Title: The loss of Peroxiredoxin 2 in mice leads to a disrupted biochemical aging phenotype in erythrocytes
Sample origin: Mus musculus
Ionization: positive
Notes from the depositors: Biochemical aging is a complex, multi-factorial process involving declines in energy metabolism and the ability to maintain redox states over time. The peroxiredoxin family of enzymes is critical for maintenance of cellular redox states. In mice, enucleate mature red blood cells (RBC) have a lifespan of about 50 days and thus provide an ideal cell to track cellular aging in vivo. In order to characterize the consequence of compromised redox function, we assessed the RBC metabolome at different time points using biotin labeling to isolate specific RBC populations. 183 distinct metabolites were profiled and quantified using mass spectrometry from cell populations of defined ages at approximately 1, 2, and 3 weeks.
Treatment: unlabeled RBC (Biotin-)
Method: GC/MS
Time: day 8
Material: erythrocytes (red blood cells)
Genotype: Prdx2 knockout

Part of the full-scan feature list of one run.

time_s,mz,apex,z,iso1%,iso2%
213,58.1,1.9e6,-,-,-
213,142.9,1.8e6,-,-,-
213,57.1,1.7e6,-,-,-
213,98.1,1.7e6,-,-,-
213,114.1,1.5e6,-,-,-
213,71.1,1.4e6,-,-,-
213,55.1,1.4e6,-,-,-
213,156.3,1.2e6,-,-,-
213,84.1,1.1e6,-,-,-
213,64.6,1.1e6,-,-,-
213,101.2,8.1e5,-,-,-
213,128.1,7.9e5,-,-,-
213,141.3,7.5e5,-,-,-
213,116.1,5.8e5,-,-,-
213,87.1,4.9e5,-,-,-
213,115.1,4.9e5,-,-,-
213,130.1,4.6e5,-,-,-
213,85.2,4.5e5,-,-,-
213,143.2,2.9e6,-,-,-
213,157.2,1.9e6,-,-,-
213,69.1,9.0e5,-,-,-
213,64.1,4.6e5,-,-,-
218,75.0,8.9e5,-,-,-
219,87.1,3.7e6,1,7,1
219,58.1,3.0e6,-,-,-
219,74.1,7.7e5,-,-,-
219,72.1,4.0e6,-,-,-
220,59.1,5.6e5,-,-,-
220,73.0,5.6e6,-,-,-
220,130.1,4.6e6,1,12,5
220,158.2,8.7e5,1,16,6
220,129.4,5.0e5,-,-,-
221,280.2,1.3e6,-,-,-
222,281.1,1.9e7,1,26,16
222,265.1,2.5e6,1,25,24
222,207.1,1.9e6,1,22,10
222,249.0,1.3e6,1,28,-
222,133.1,1.1e6,1,18,8
222,193.0,1.0e6,1,23,14
222,191.1,1.0e6,-,-,-
222,279.3,8.4e5,-,-,-
222,251.0,4.7e5,-,-,-
222,86.1,4.9e7,1,6,-
222,58.1,6.0e6,-,-,-
222,85.0,3.2e6,-,-,-
222,56.1,2.0e6,-,-,-
222,57.1,1.2e6,-,-,-
222,84.3,1.2e6,-,-,-
222,70.1,9.7e5,-,-,-
222,71.1,4.7e5,-,-,-
223,221.1,2.2e6,1,19,12
233,85.2,2.2e6,-,-,-
233,78.0,1.1e6,1,11,-
234,58.1,2.1e7,1,4,-
234,86.1,9.9e6,1,8,-
234,72.1,5.3e6,-,-,-
234,183.1,3.9e6,1,7,1
234,126.0,3.7e6,1,7,2
234,56.1,3.6e6,-,-,-
234,69.0,3.6e6,-,-,-
234,57.1,2.2e6,-,-,-
234,198.2,1.5e6,1,10,2
234,169.1,1.4e6,1,11,-
234,70.1,1.1e6,-,-,-
234,71.2,8.4e5,-,-,-
234,55.1,4.7e5,-,-,-
234,68.3,4.7e5,-,-,-
234,84.2,4.6e5,-,-,-
234,54.1,4.4e5,-,-,-
234,182.2,4.2e5,-,-,-
234,281.1,7.0e5,-,-,-
235,115.1,2.0e6,1,10,-
236,100.1,5.3e5,-,-,-
237,129.1,6.3e5,-,-,-
237,75.0,1.5e6,-,-,-
237,157.1,6.4e5,1,13,14
242,72.1,2.5e6,-,-,-
242,126.1,8.9e5,1,12,-
242,86.1,8.8e5,-,-,-
242,58.1,8.2e5,-,-,-
242,56.1,5.8e5,-,-,-
242,70.1,4.1e5,-,-,-
245,145.3,6.4e5,-,-,-
245,147.1,2.0e7,1,16,9
245,262.1,4.5e6,1,26,14
245,174.1,4.2e6,1,19,12
245,151.1,4.0e6,1,15,9
245,72.0,2.0e6,-,-,-
245,266.1,1.8e6,1,27,14
245,131.0,1.7e6,-,-,-
245,221.1,1.1e6,1,23,18
245,168.1,8.9e5,1,16,12
245,158.1,8.4e5,-,-,-
245,150.1,6.8e5,-,-,-
245,133.0,6.6e5,-,-,-
245,117.0,6.3e5,-,-,-
245,135.0,4.5e5,-,-,-
245,73.0,2.6e7,1,8,5
245,77.0,3.0e6,1,8,3
245,146.2,2.4e6,-,-,-
